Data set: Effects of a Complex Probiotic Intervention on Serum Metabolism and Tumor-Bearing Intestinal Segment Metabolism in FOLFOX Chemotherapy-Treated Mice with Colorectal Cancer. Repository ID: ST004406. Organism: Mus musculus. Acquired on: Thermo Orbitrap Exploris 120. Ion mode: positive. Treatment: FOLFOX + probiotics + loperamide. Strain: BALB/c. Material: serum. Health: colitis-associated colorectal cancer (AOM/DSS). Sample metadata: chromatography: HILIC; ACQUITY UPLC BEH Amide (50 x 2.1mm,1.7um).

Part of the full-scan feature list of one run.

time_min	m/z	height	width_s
3.38	976.903	8.0e5	2
3.38	575.412	7.7e5	3
3.38	1131.892	7.5e5	3
3.38	542.927	6.6e5	3
3.38	710.397	6.4e5	3
3.40	256.014	1.6e6	3
3.40	598.871	1.6e6	3
3.40	639.873	1.5e6	3
3.40	692.855	1.5e6	3
3.40	774.858	1.5e6	3
3.40	463.886	1.3e6	3
3.40	651.853	1.3e6	3
3.40	451.906	1.2e6	3
3.40	557.870	1.1e6	3
3.40	564.909	1.1e6	4
3.40	730.893	1.1e6	4
3.40	475.867	9.5e5	3
3.40	648.891	9.1e5	4
3.40	733.855	8.2e5	3
3.40	443.981	8.1e5	3
3.40	279.975	8.0e5	3
3.40	516.868	7.9e5	3
3.40	752.874	7.5e5	3
3.40	427.949	7.3e5	3
3.40	459.921	6.8e5	3
3.40	734.848	6.7e5	3
3.40	482.906	6.5e5	4
3.40	786.839	6.4e5	3
3.40	670.872	5.9e5	3
3.40	708.882	5.5e5	3
3.40	745.838	5.3e5	3
3.41	364.008	2.2e6	2
3.41	422.050	1.6e6	3
3.41	90.055	1.6e6	5
3.41	610.852	1.6e6	4
3.41	216.033	1.5e6	2
3.41	626.883	1.1e6	4
3.41	104.998	9.6e5	9
3.41	282.005	9.4e5	3
3.41	652.846	7.9e5	4
3.41	345.947	7.9e5	4
3.41	569.850	6.9e5	3
3.41	664.823	6.4e5	3
3.41	107.967	4.0e5	4
3.42	544.881	1.5e6	4
3.42	321.997	1.3e6	3
3.42	387.969	9.2e5	3
3.42	541.819	8.5e5	3
3.42	954.685	6.7e5	3
3.42	588.870	6.1e5	4
3.42	605.792	5.6e5	3
3.42	623.823	5.2e5	3
3.42	932.703	5.0e5	3
3.42	466.841	4.5e5	2
3.42	884.787	4.5e5	5
3.42	650.873	4.2e5	3
3.42	908.742	4.1e5	3
3.42	133.074	4.0e5	3
3.42	687.799	4.0e5	3
3.42	732.879	4.0e5	3
3.42	566.888	3.9e5	3
3.42	612.832	3.9e5	3
3.42	672.852	3.7e5	3
3.42	665.815	3.7e5	3
3.42	385.940	3.6e5	5
3.42	301.141	3.1e5	7
3.42	930.725	2.8e5	2
3.42	707.809	2.7e5	4
3.42	778.819	2.5e5	3
3.43	116.082	1.9e6	3
3.43	462.878	1.7e6	5
3.43	528.849	1.7e6	5
3.43	265.111	1.3e6	7
3.43	400.903	1.1e6	5
3.43	530.828	1.0e6	5
3.43	614.811	9.5e5	5
3.43	568.842	8.2e5	5
3.43	99.055	7.7e5	3
3.43	634.815	7.1e5	4
3.43	636.792	7.1e5	5
3.43	590.849	5.2e5	4
3.43	506.867	5.2e5	3
3.43	262.981	5.1e5	8
3.43	740.779	4.8e5	3
3.43	826.739	4.2e5	4
3.43	824.761	4.0e5	3
3.43	718.798	3.9e5	3
3.43	583.810	3.9e5	3
3.43	910.722	3.8e5	3
3.43	484.885	3.8e5	4
3.43	85.132	3.0e5	3
3.43	603.819	3.0e5	3
3.43	758.814	2.8e5	4
3.43	122.071	2.7e5	3
3.43	208.938	2.6e5	4
3.43	756.838	2.5e5	3
3.43	886.765	2.4e5	3
3.43	180.978	2.3e5	12
3.43	729.792	2.1e5	2
3.43	813.774	1.8e5	3
3.43	335.927	1.7e5	5
3.43	709.784	1.6e5	4
3.43	329.007	1.4e5	5
3.44	424.864	1.6e6	5
3.44	552.810	1.2e6	5
3.44	318.900	1.1e6	5
3.44	676.810	1.1e6	5
3.44	508.846	1.0e6	5
3.44	120.102	1.0e6	12
3.44	698.794	8.5e5	5
3.44	402.882	8.4e5	5
3.44	486.864	7.9e5	5
3.44	102.091	6.6e5	5
3.44	782.775	6.0e5	5
3.44	658.775	4.8e5	4
3.44	804.757	4.5e5	4
3.44	720.774	4.5e5	4
3.44	144.927	4.2e5	9
3.44	126.103	3.6e5	11
3.44	696.815	3.4e5	4
3.44	780.801	3.3e5	4
3.44	844.775	3.0e5	4
3.44	296.918	3.0e5	3
3.44	568.868	2.9e5	3
3.44	592.802	2.7e5	4
3.44	674.835	2.6e5	4
3.44	950.739	2.5e5	4
3.44	791.792	2.4e5	3
3.44	833.784	2.2e5	3
3.44	630.868	2.2e5	3
3.44	855.764	1.5e5	3
3.44	1056.704	1.4e5	3
3.44	1050.780	1.1e5	3
3.45	486.839	1.4e6	5
3.45	592.829	1.1e6	5
3.45	570.846	9.9e5	5
3.45	654.829	9.5e5	5
3.45	163.109	7.6e5	3
3.45	906.773	7.2e5	5
3.45	738.811	6.6e5	4
3.45	822.793	6.0e5	3
3.45	632.847	5.4e5	5
3.45	760.793	5.0e5	4
3.45	319.895	4.7e5	8
3.45	990.758	4.6e5	3
3.45	1074.740	4.4e5	3
3.45	716.829	4.2e5	3
3.45	125.021	4.0e5	3
3.45	1052.760	3.7e5	4
3.45	928.754	3.6e5	5
3.45	266.097	3.6e5	3
3.45	800.809	3.5e5	4
3.45	358.893	3.5e5	5
3.45	548.865	3.4e5	3
3.45	359.888	3.1e5	7
3.45	968.776	3.0e5	3
3.45	425.859	2.9e5	6
3.45	1012.740	2.6e5	3
3.45	1158.724	2.5e5	3
3.45	853.793	2.4e5	3
3.45	769.810	2.4e5	2
3.45	1136.743	2.3e5	3
3.45	864.785	2.2e5	4
3.45	1034.723	2.2e5	3
3.45	764.738	2.0e5	4
3.45	1032.748	2.0e5	3
3.45	1096.721	2.0e5	4
3.45	948.764	1.9e5	3
3.45	1001.751	1.8e5	2
3.45	526.883	1.8e5	3
3.45	937.776	1.7e5	3
3.45	959.759	1.6e5	3
3.45	1043.739	1.6e5	3
3.45	531.825	1.6e5	5
3.45	885.792	1.6e5	3
3.45	895.786	1.5e5	3
3.45	727.820	1.4e5	3
3.45	1118.702	1.4e5	3
3.45	1021.758	1.3e5	3
3.45	1085.731	1.2e5	3
3.45	250.892	1.1e5	12
3.45	876.274	1.1e5	3
3.45	1078.686	9.1e4	3
3.45	845.276	8.3e4	3
3.45	368.945	7.1e4	5
3.46	103.039	6.9e5	4
3.46	118.061	4.6e5	6
3.46	811.800	1.7e5	4
3.46	917.766	1.6e5	3
3.46	866.757	1.6e5	3
3.46	465.852	1.4e5	6
3.46	261.131	1.1e5	4
3.46	637.791	8.0e4	3
3.47	203.139	3.4e5	3
3.47	170.117	7.9e4	3
3.48	290.884	1.7e5	11
3.48	356.856	1.2e5	7
3.48	614.483	7.8e4	10
3.48	295.129	7.1e4	7
3.50	198.124	1.6e5	15
